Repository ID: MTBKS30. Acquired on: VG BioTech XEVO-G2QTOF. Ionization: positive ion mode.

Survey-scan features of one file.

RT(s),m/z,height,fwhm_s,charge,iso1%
751,245.112,3.7e2,2,-,-
751,111.091,3.2e2,1,-,-
751,235.180,3.1e2,3,-,-
751,182.191,4.1e2,0,-,-
751,245.117,5.9e2,1,-,-
752,79.021,4.7e2,2,-,-
752,182.193,3.5e2,1,-,-
752,519.297,3.1e2,1,-,-
752,171.149,6.3e2,4,1,20
752,170.095,3.3e2,1,-,-
753,182.189,3.0e2,1,-,-
753,242.283,3.8e2,1,-,-
754,281.250,3.3e2,1,-,-
754,354.406,8.5e2,1,-,-
754,236.145,5.8e2,2,-,-
754,236.962,8.0e2,6,-,-
754,235.181,3.4e2,3,-,-
754,242.284,5.3e2,2,-,-
755,517.297,3.1e2,1,-,-
755,254.153,4.2e2,1,-,-
755,182.186,4.1e2,1,-,-
755,236.965,5.9e2,1,-,-
755,245.114,5.5e2,4,-,-
756,182.188,4.4e2,1,-,-
757,234.963,8.2e2,11,-,-
757,207.160,5.6e2,3,-,-
757,79.022,3.8e2,1,-,-
757,236.144,7.3e2,2,-,-
757,182.190,6.0e2,2,-,-
757,245.120,3.6e2,1,-,-
757,254.156,7.3e2,4,1,22
757,207.156,3.9e2,1,-,-
757,251.187,3.5e2,1,-,-
758,245.113,3.4e2,1,-,-
758,103.131,3.2e2,3,-,-
758,289.141,3.6e2,3,-,-
758,171.150,6.1e2,1,-,-
758,79.021,3.6e2,3,-,-
758,234.965,6.4e2,1,-,-
758,245.117,4.8e2,1,-,-
758,104.107,3.9e2,3,-,-
759,251.188,3.6e2,1,-,-
759,207.160,4.4e2,2,-,-
759,207.157,3.9e2,2,-,-
759,182.192,5.3e2,1,-,-
759,254.152,7.2e2,3,-,-
760,236.143,7.3e2,4,-,-
760,236.962,6.8e2,5,-,-
760,289.144,3.2e2,2,-,-
760,171.149,5.2e2,4,-,-
760,79.021,4.0e2,3,-,-
760,245.114,4.0e2,3,-,-
761,187.124,3.0e2,1,-,-
761,245.118,5.4e2,1,-,-
762,182.188,3.3e2,1,-,-
762,187.125,3.2e2,2,-,-
762,111.091,6.5e2,3,-,-
762,234.960,5.7e2,2,1,10
762,79.021,3.9e2,3,-,-
762,251.184,5.0e2,2,-,-
763,251.190,3.4e2,2,-,-
763,236.147,4.4e2,2,-,-
763,236.139,4.0e2,1,-,-
763,236.964,6.5e2,1,-,-
764,273.167,3.5e2,1,-,-
764,102.072,3.1e2,1,-,-
764,207.158,4.9e2,3,-,-
764,124.087,7.9e2,4,-,-
765,245.115,4.1e2,2,-,-
765,153.136,3.7e2,2,-,-
765,236.144,5.9e2,3,-,-
765,251.184,5.0e2,2,-,-
766,153.140,3.3e2,1,-,-
766,516.331,3.2e2,1,-,-
766,229.138,3.2e2,0,-,-
766,523.852,3.2e2,1,-,-
766,273.168,3.1e2,1,-,-
766,188.025,5.9e2,1,-,-
766,286.906,5.8e2,1,-,-
766,314.906,4.6e2,1,-,-
766,365.157,4.4e2,1,-,-
766,182.022,8.2e2,1,-,-
766,176.091,8.0e2,1,-,-
766,125.971,6.1e2,1,-,-
766,188.021,5.7e2,1,-,-
766,336.922,4.4e2,1,-,-
766,409.187,4.4e2,1,-,-
766,113.519,3.6e2,1,-,-
766,110.009,3.4e2,1,-,-
767,94.044,6.3e2,2,-,-
767,98.962,5.8e2,1,-,-
767,88.075,5.5e2,1,-,-
767,91.004,3.3e2,1,-,-
767,355.935,5.6e2,2,-,-
767,225.988,4.0e2,1,-,-
767,445.051,6.1e2,1,-,-
767,163.038,4.0e2,3,-,-
767,315.927,5.7e2,2,-,-
767,138.970,3.8e2,1,-,-
767,145.052,3.2e2,1,-,-
767,180.968,3.2e2,2,-,-
767,304.892,8.5e2,2,-,-
767,256.914,7.3e2,0,-,-
767,332.921,3.6e2,1,-,-
767,220.538,3.4e2,1,-,-
767,176.969,3.4e2,1,-,-
767,274.900,5.2e2,2,-,-
767,218.979,3.5e2,1,-,-
767,304.921,3.2e2,1,-,-
767,130.012,3.1e2,2,-,-
767,196.996,3.1e2,1,-,-
767,273.895,6.1e2,1,-,-
767,344.922,3.2e2,1,-,-
767,148.061,4.9e2,3,-,-
767,130.510,4.4e2,1,-,-
767,243.887,4.3e2,2,-,-
767,202.993,3.7e2,1,-,-
768,180.947,8.4e2,2,-,-
768,129.514,8.1e2,1,-,-
768,92.005,6.8e2,2,-,-
768,286.909,5.7e2,2,-,-
768,334.914,5.6e2,2,1,37
768,89.007,5.4e2,1,-,-
768,226.009,5.3e2,1,-,-
768,303.899,4.9e2,1,-,-
768,147.952,4.7e2,1,-,-
768,265.893,4.5e2,1,-,-
768,100.510,4.3e2,3,-,-
768,202.998,3.9e2,2,-,-
768,125.963,3.7e2,1,-,-
768,153.995,3.3e2,3,-,-
768,190.976,7.1e2,1,-,-
768,289.981,6.8e2,2,-,-
768,258.912,6.4e2,3,-,-
768,263.896,5.4e2,1,-,-
768,250.862,4.5e2,1,-,-
768,334.905,4.5e2,1,-,-
768,130.050,4.6e2,2,-,-
768,180.008,4.3e2,2,-,-
768,101.964,3.5e2,2,-,-
768,93.503,3.4e2,1,-,-
768,190.979,7.8e2,1,-,-
768,167.012,7.7e2,2,-,-
768,113.518,5.9e2,2,-,-
768,288.892,5.1e2,1,-,-
768,183.991,3.9e2,1,-,-
768,330.893,3.8e2,1,-,-
768,81.520,3.0e2,1,-,-
768,102.033,7.6e2,2,-,-
768,182.024,5.4e2,1,-,-
768,243.882,4.9e2,1,-,-
768,127.971,3.6e2,2,-,-
768,98.961,6.9e2,2,-,-
768,199.986,3.5e2,1,-,-
768,345.910,3.2e2,1,-,-
768,125.986,7.4e2,2,-,-
768,196.995,4.1e2,0,-,-
768,236.951,3.5e2,1,-,-
768,89.510,3.1e2,1,-,-
768,203.969,3.7e2,1,-,-
769,125.972,6.2e2,2,-,-
769,160.982,5.2e2,3,-,-
769,138.981,4.5e2,1,-,-
769,282.912,3.6e2,1,-,-
769,100.014,3.2e2,1,-,-
769,180.003,5.5e2,3,-,-
769,108.022,4.7e2,1,-,-
769,128.949,4.1e2,2,-,-
769,154.990,4.0e2,2,-,-
769,293.890,4.2e2,1,-,-
769,258.907,3.7e2,1,-,-
769,188.958,3.5e2,3,-,-
769,174.956,4.6e2,2,-,-
769,313.911,4.2e2,1,-,-
769,178.995,5.2e2,1,-,-
770,158.004,4.5e2,1,-,-
770,284.916,4.2e2,1,-,-
770,183.962,3.3e2,1,-,-
770,354.928,3.5e2,1,-,-
770,201.970,3.4e2,1,-,-
770,181.986,3.8e2,2,-,-
771,137.964,4.5e2,3,-,-
771,125.966,3.9e2,1,-,-
771,151.003,3.2e2,1,-,-
771,185.986,5.0e2,1,-,-
771,130.492,6.2e2,3,-,-
771,313.904,4.6e2,1,-,-
771,282.913,3.2e2,1,-,-
772,224.989,5.0e2,2,1,26
772,302.896,3.2e2,3,-,-
772,147.932,3.8e2,1,-,-
772,115.960,3.8e2,1,-,-
772,102.012,3.8e2,1,-,-
772,166.985,3.2e2,3,-,-
773,282.911,6.4e2,1,-,-
773,125.964,6.0e2,2,-,-
773,196.993,4.3e2,2,-,-
773,137.987,3.6e2,1,-,-
773,181.984,3.2e2,1,-,-
773,130.008,7.7e2,2,-,-
773,127.974,4.1e2,1,-,-
773,140.951,7.1e2,2,-,-
773,108.961,5.6e2,2,-,-
773,143.038,3.9e2,2,-,-
773,102.013,3.5e2,2,-,-
773,153.955,3.1e2,1,-,-
774,282.908,6.5e2,1,-,-
774,176.952,3.1e2,1,-,-
774,125.964,3.7e2,1,-,-
774,151.981,3.3e2,2,-,-
774,181.977,3.2e2,1,-,-
774,172.956,7.6e2,1,-,-
774,174.955,6.2e2,1,-,-
774,224.989,3.9e2,1,-,-
774,143.041,3.3e2,1,-,-
774,186.953,4.9e2,1,-,-
774,274.858,3.5e2,2,-,-
774,127.970,3.9e2,2,-,-
774,110.520,7.7e2,4,-,-
774,283.917,4.1e2,1,-,-
775,249.915,4.9e2,2,-,-
775,124.956,3.9e2,2,-,-
775,213.886,3.4e2,1,-,-
775,201.977,3.6e2,2,-,-
775,283.907,3.5e2,1,-,-
775,313.814,3.1e2,1,-,-
775,203.972,3.0e2,1,-,-
775,111.519,6.5e2,1,-,-
775,354.839,5.3e2,2,1,27
775,160.982,4.8e2,1,2,31
775,141.984,3.9e2,1,-,-
775,199.975,3.5e2,1,-,-
775,258.887,6.6e2,3,1,21
775,253.910,5.6e2,2,-,-
775,143.040,3.0e2,1,-,-
775,249.911,7.0e2,2,-,-
775,286.906,3.9e2,2,-,-
775,214.897,3.2e2,1,-,-
775,257.917,3.1e2,1,-,-
775,341.815,5.1e2,1,1,16
776,188.957,4.4e2,2,-,-
776,125.963,3.6e2,6,-,-
776,258.913,5.2e2,1,-,-
776,143.039,3.0e2,2,-,-
776,353.836,3.1e2,2,-,-
776,243.883,5.1e2,3,-,-
776,115.964,4.0e2,1,-,-
776,130.007,5.1e2,4,-,-
776,186.976,3.2e2,1,-,-
776,144.981,8.2e2,7,-,-
777,283.911,5.0e2,4,-,-
777,274.859,3.7e2,1,-,-
777,199.990,3.2e2,1,-,-
777,141.981,4.8e2,1,-,-
777,140.994,3.7e2,1,-,-
777,186.982,6.1e2,5,-,-
778,186.980,6.1e2,2,-,-
778,239.887,5.1e2,2,-,-
778,156.991,4.5e2,1,-,-
778,182.966,6.3e2,1,-,-
778,274.857,4.5e2,3,1,24
778,234.953,3.2e2,2,-,-
778,153.006,3.2e2,1,-,-
778,146.979,4.5e2,2,-,-
778,165.985,7.1e2,0,-,-
778,242.884,6.5e2,5,-,-
778,149.928,3.6e2,1,-,-
778,239.889,3.1e2,2,-,-
779,115.966,3.4e2,2,-,-
779,109.022,4.8e2,3,-,-
779,142.961,4.5e2,2,-,-
780,111.522,5.0e2,2,-,-
780,97.968,4.4e2,3,-,-
780,115.963,3.9e2,4,-,-
780,91.504,3.6e2,3,-,-
780,234.947,3.6e2,2,-,-
780,111.984,5.2e2,4,-,-
780,178.992,3.0e2,3,-,-
780,159.965,4.6e2,3,-,-
781,223.991,5.1e2,2,-,-
781,183.985,4.5e2,1,-,-
781,199.990,5.4e2,1,-,-
781,165.985,5.1e2,1,-,-
781,141.983,4.6e2,2,-,-
781,137.987,4.3e2,3,-,-
781,258.890,3.7e2,2,-,-
781,90.007,3.7e2,1,-,-
781,168.000,3.1e2,1,-,-
781,137.990,4.0e2,1,-,-
781,139.962,3.9e2,1,-,-
781,178.989,3.8e2,1,-,-
781,234.949,3.3e2,1,-,-
781,172.957,4.8e2,5,-,-
781,219.929,3.5e2,3,-,-
781,147.970,3.2e2,3,-,-
782,242.888,3.1e2,1,-,-
782,183.989,4.1e2,2,-,-
782,142.960,4.8e2,9,-,-
782,154.967,8.3e2,5,-,-
782,147.932,3.1e2,1,-,-
782,147.971,4.0e2,1,-,-
783,109.023,4.0e2,3,-,-
783,242.887,3.1e2,1,-,-
783,159.966,7.0e2,3,-,-
783,186.981,3.1e2,1,-,-
783,96.960,6.4e2,2,-,-
784,241.883,7.0e2,3,-,-
784,178.990,3.7e2,2,-,-
784,90.509,3.8e2,1,-,-
784,180.990,3.8e2,3,-,-
784,140.996,4.1e2,2,-,-
784,282.915,3.1e2,1,-,-
784,183.985,4.1e2,2,-,-
784,111.968,3.5e2,1,-,-
784,186.981,5.7e2,1,-,-
784,219.932,3.7e2,1,2,25
784,258.885,3.9e2,0,-,-
784,181.977,4.1e2,2,-,-
784,183.990,3.9e2,1,-,-
785,114.971,4.4e2,1,-,-
785,90.007,3.8e2,1,-,-
785,112.954,3.9e2,3,-,-
785,137.965,3.1e2,3,-,-
785,128.970,4.4e2,3,-,-
785,180.988,3.5e2,1,-,-
786,142.964,4.5e2,1,-,-
786,131.966,3.0e2,1,-,-
786,139.959,5.2e2,1,-,-
786,158.002,6.4e2,3,-,-
786,145.928,3.2e2,1,-,-
786,183.988,3.7e2,1,-,-
786,258.888,4.4e2,1,-,-
787,223.993,3.1e2,1,-,-
787,183.986,4.0e2,3,-,-
787,195.996,3.4e2,1,-,-
788,241.884,6.1e2,4,-,-
788,180.990,4.0e2,2,-,-
788,199.988,8.0e2,12,-,-
788,109.022,3.2e2,2,-,-
788,131.970,3.0e2,5,-,-
788,169.963,6.3e2,3,-,-
788,128.973,3.1e2,1,-,-
789,258.885,4.3e2,1,-,-
789,142.959,5.7e2,1,-,-
790,169.967,6.8e2,2,-,-
790,158.002,4.9e2,6,-,-
790,186.982,4.0e2,5,-,-
790,184.985,8.4e2,9,-,-
790,258.888,4.9e2,2,-,-
790,195.994,3.5e2,3,-,-
790,112.956,3.9e2,2,-,-
790,114.965,3.0e2,1,-,-
791,208.945,3.1e2,1,-,-
791,169.964,3.5e2,1,-,-
791,163.941,3.6e2,2,-,-
792,258.882,5.1e2,3,-,-
792,156.966,7.9e2,4,-,-
793,156.962,3.8e2,2,-,-
793,154.964,3.2e2,1,-,-
793,142.965,3.1e2,1,-,-
794,131.969,3.7e2,1,-,-
794,154.967,4.7e2,0,-,-
794,275.890,3.3e2,1,-,-
795,143.961,7.1e2,1,-,-
795,139.963,6.4e2,5,-,-
795,241.882,4.3e2,2,-,-
795,163.939,4.2e2,2,-,-
795,128.970,3.8e2,4,-,-
795,157.999,3.5e2,1,-,-
795,169.965,3.3e2,2,-,-
795,142.960,6.7e2,2,-,-
795,258.890,3.9e2,1,-,-
795,131.969,3.6e2,1,-,-
796,258.886,5.1e2,6,-,-
796,114.967,3.6e2,1,-,-
796,114.971,3.6e2,4,-,-
796,147.931,3.1e2,2,-,-
796,169.978,7.2e2,8,-,-
796,154.966,4.9e2,4,-,-
797,98.513,4.0e2,1,-,-
797,89.506,7.5e2,4,-,-
797,182.963,5.0e2,2,-,-
797,117.934,4.4e2,3,-,-
797,258.883,4.0e2,2,-,-
797,202.950,4.5e2,4,-,-
797,158.002,4.3e2,2,-,-
798,154.968,4.2e2,1,-,-
798,199.989,5.6e2,2,1,21
798,143.959,6.9e2,4,-,-
798,169.968,3.4e2,1,2,28
799,186.979,3.2e2,1,-,-
799,258.884,4.9e2,2,-,-
799,96.961,8.1e2,6,-,-
799,182.958,3.9e2,1,-,-
800,139.962,6.1e2,1,-,-
800,145.951,3.5e2,1,-,-
800,159.969,7.8e2,1,1,16
800,163.940,6.9e2,4,-,-
800,159.962,6.8e2,1,-,-
800,199.986,3.5e2,1,-,-
